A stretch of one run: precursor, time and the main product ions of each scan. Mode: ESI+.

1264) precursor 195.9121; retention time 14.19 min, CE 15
108.0505; 55.8 / 113.9621; 49.2 / 116.9785; 100.0 / 136.9311; 24.6 / 194.0910; 34.4

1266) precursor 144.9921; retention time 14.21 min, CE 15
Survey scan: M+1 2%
117.0700; 76.0 / 118.0679; 100.0 / 130.4448; 60.0

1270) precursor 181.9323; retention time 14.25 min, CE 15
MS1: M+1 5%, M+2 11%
107.0508; 51.9 / 111.0282; 70.4 / 125.9863; 59.3 / 135.0605; 59.3 / 144.8972; 66.7 / 149.0237; 100.0 / 179.0625; 70.4

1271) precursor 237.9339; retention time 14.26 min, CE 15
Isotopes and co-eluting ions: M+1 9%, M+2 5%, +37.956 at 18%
109.9688; 16.3 / 132.9022; 100.0 / 132.9069; 16.5 / 133.9032; 19.3 / 133.9096; 29.8 / 135.9097; 16.3 / 149.9087; 29.4 / 150.9142; 40.9 / 151.9231; 57.2 / 158.9015; 19.8 / 167.9175; 21.6 / 168.1606; 23.9 / 171.9168; 16.9 / 177.9008; 15.8

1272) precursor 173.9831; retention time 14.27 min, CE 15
100.9325; 100.0 / 111.8545; 41.2 / 114.9350; 44.1 / 127.0568; 61.8 / 148.1114; 76.5 / 162.0939; 85.3

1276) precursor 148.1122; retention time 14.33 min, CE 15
120.0801; 24.1 / 132.0785; 25.9 / 148.1104; 100.0

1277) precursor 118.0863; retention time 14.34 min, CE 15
114.0637; 100.0

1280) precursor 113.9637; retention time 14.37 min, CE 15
105.9071; 100.0

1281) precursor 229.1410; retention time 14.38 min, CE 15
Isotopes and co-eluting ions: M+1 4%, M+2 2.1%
121.9796; 13.4 / 132.9045; 100.0 / 134.8979; 14.6 / 149.9052; 32.2 / 150.9134; 26.9 / 151.8963; 15.7 / 158.9252; 19.9 / 161.9315; 39.2 / 167.0510; 18.7 / 168.9271; 22.8 / 169.0209; 15.2 / 170.9563; 15.2 / 172.9309; 23.4 / 229.1415; 34.5

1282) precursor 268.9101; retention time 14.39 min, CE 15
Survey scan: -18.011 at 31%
107.9177; 30.5 / 128.9808; 38.1 / 132.9046; 75.2 / 148.9242; 62.8 / 150.9162; 35.2 / 160.0634; 30.5 / 166.9308; 100.0 / 167.9178; 22.9 / 184.9450; 30.5 / 186.8754; 38.1 / 192.8840; 29.5 / 210.9192; 22.9 / 247.2703; 42.8 / 251.9023; 27.6

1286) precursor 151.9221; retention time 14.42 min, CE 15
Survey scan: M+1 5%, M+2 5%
113.9614; 100.0 / 113.9663; 73.2 / 114.9651; 24.8 / 127.0994; 36.4 / 136.0415; 31.4 / 144.0174; 38.0

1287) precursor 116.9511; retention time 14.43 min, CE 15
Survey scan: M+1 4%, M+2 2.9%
114.9788; 100.0

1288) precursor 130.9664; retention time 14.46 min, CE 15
103.0541; 66.7 / 113.9608; 100.0

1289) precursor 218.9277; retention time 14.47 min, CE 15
100.9295; 51.2 / 107.0853; 48.8 / 114.9564; 100.0 / 114.9596; 88.9 / 115.0518; 70.1 / 115.9632; 100.0 / 116.9760; 46.3 / 118.9225; 70.7 / 138.9663; 68.2 / 142.9348; 43.9 / 151.9205; 48.6 / 152.0630; 46.3 / 158.8904; 100.0 / 178.9189; 46.3

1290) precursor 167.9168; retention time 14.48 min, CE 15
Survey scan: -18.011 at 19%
112.9549; 100.0 / 127.9790; 17.6 / 129.0173; 51.9 / 130.9682; 19.4

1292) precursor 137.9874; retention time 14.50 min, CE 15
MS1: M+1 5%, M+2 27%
109.1082; 51.0 / 114.0669; 91.4 / 122.9502; 42.8 / 123.0973; 100.0 / 125.8440; 80.0

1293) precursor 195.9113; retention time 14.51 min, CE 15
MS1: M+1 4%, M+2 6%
118.9213; 100.0 / 121.0256; 73.3 / 126.0659; 100.0 / 144.9472; 100.0

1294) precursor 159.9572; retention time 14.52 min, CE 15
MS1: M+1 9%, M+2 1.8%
115.0494; 70.6 / 118.0506; 100.0 / 122.1894; 95.7

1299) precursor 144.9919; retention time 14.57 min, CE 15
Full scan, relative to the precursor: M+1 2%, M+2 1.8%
116.1083; 72.0 / 121.0269; 84.0 / 129.2663; 100.0 / 130.2061; 64.0 / 132.0769; 95.9 / 132.3342; 100.0

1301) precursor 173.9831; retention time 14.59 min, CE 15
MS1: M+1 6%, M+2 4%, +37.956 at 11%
104.0584; 45.3 / 140.9340; 100.0 / 158.0913; 45.5 / 159.1011; 45.5

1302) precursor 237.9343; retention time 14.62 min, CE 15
113.9498; 10.8 / 120.9835; 15.3 / 130.9784; 19.3 / 132.9041; 100.0 / 133.1616; 12.6 / 133.9068; 11.1 / 133.9126; 51.4 / 146.0689; 9.0 / 149.9066; 15.3 / 150.9164; 35.0 / 153.9197; 31.0 / 162.9787; 9.0 / 167.9180; 32.3 / 168.9238; 33.3

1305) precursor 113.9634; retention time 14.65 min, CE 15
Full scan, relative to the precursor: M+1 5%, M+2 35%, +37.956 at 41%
110.8686; 100.0

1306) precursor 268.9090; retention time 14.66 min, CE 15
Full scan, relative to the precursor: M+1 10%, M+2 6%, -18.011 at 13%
132.9063; 48.3 / 147.9577; 45.9 / 148.9201; 44.6 / 149.9041; 100.0 / 150.9124; 47.5 / 150.9167; 62.0 / 160.8846; 39.2 / 167.9334; 44.6 / 174.9015; 39.2 / 190.0280; 40.6 / 192.8717; 52.7 / 192.9121; 58.1 / 193.9142; 45.9 / 212.8661; 51.4

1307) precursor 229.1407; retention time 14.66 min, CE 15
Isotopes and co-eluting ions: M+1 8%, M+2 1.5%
115.9683; 15.8 / 117.9556; 36.7 / 132.9044; 100.0 / 140.9160; 29.2 / 142.0802; 18.3 / 142.9273; 22.5 / 166.9331; 16.7 / 167.0891; 20.8 / 168.9248; 16.7 / 172.8785; 22.5 / 201.8267; 19.2 / 205.7782; 56.7 / 205.8793; 30.0 / 229.1395; 30.0

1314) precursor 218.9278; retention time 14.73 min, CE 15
114.9608; 100.0 / 114.9693; 22.1 / 121.0303; 48.5 / 130.9060; 48.5 / 131.9613; 35.1 / 131.9868; 27.9 / 132.9036; 61.8 / 132.9695; 25.0 / 133.9132; 25.0 / 136.9178; 48.3 / 146.9145; 22.1 / 149.0610; 23.5 / 150.9125; 29.4 / 164.0841; 26.5

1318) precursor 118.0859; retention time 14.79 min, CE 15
111.9931; 100.0 / 118.0839; 87.0

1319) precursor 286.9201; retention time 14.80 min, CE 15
132.9068; 36.8 / 149.9070; 29.3 / 150.9128; 14.4 / 172.8668; 17.1 / 193.8947; 14.4 / 199.1114; 20.6 / 204.8587; 18.4 / 209.8731; 100.0 / 209.9419; 17.5 / 210.8803; 14.9 / 211.8756; 12.7 / 227.8826; 13.4 / 227.8889; 31.7 / 250.8988; 18.8

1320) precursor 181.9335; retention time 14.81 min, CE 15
123.1028; 100.0 / 124.0477; 83.3 / 142.0490; 70.8 / 143.0276; 95.2

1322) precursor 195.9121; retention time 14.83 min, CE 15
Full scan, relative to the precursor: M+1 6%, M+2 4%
102.9810; 82.9 / 108.0446; 48.3 / 108.0687; 100.0 / 113.0823; 75.6 / 126.8549; 75.2 / 139.0698; 65.9 / 139.8978; 51.2 / 152.9026; 61.0 / 155.9581; 53.7 / 158.0034; 65.9 / 168.8936; 100.0

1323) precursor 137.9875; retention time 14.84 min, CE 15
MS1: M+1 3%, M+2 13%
126.1524; 100.0

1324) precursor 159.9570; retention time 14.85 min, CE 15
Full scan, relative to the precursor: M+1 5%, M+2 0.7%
107.0496; 100.0 / 116.6659; 20.5 / 124.7951; 23.3

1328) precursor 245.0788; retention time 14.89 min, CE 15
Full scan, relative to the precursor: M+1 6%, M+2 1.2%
120.0873; 25.5 / 130.9087; 33.7 / 132.9037; 100.0 / 136.9147; 45.9 / 144.9920; 26.5 / 148.9239; 60.2 / 164.9351; 27.5 / 203.1997; 47.9 / 204.0626; 25.5 / 205.2021; 33.7 / 207.0493; 36.7 / 207.8797; 37.7 / 236.1007; 23.5 / 238.8052; 26.5

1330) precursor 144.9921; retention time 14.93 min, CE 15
111.7778; 31.9 / 129.6306; 29.8 / 133.0910; 100.0 / 141.2660; 46.8

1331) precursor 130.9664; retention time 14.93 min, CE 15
113.9655; 100.0

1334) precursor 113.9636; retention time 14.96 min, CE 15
100.4478; 35.4 / 100.7753; 100.0 / 104.7242; 51.7 / 110.6038; 27.6

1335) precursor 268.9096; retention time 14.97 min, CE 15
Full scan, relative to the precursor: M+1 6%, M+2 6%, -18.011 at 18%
129.9597; 44.2 / 132.9027; 100.0 / 136.0781; 47.1 / 136.8232; 62.5 / 148.9227; 29.8 / 149.9078; 31.0 / 149.9114; 34.8 / 151.0193; 27.1 / 154.9209; 52.9 / 168.9248; 42.3 / 175.9529; 30.8 / 192.8134; 27.9 / 210.8776; 45.6 / 220.7987; 51.0

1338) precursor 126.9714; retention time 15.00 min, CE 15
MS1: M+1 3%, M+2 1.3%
127.0573; 100.0

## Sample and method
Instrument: Waters SYNAPT G2-S
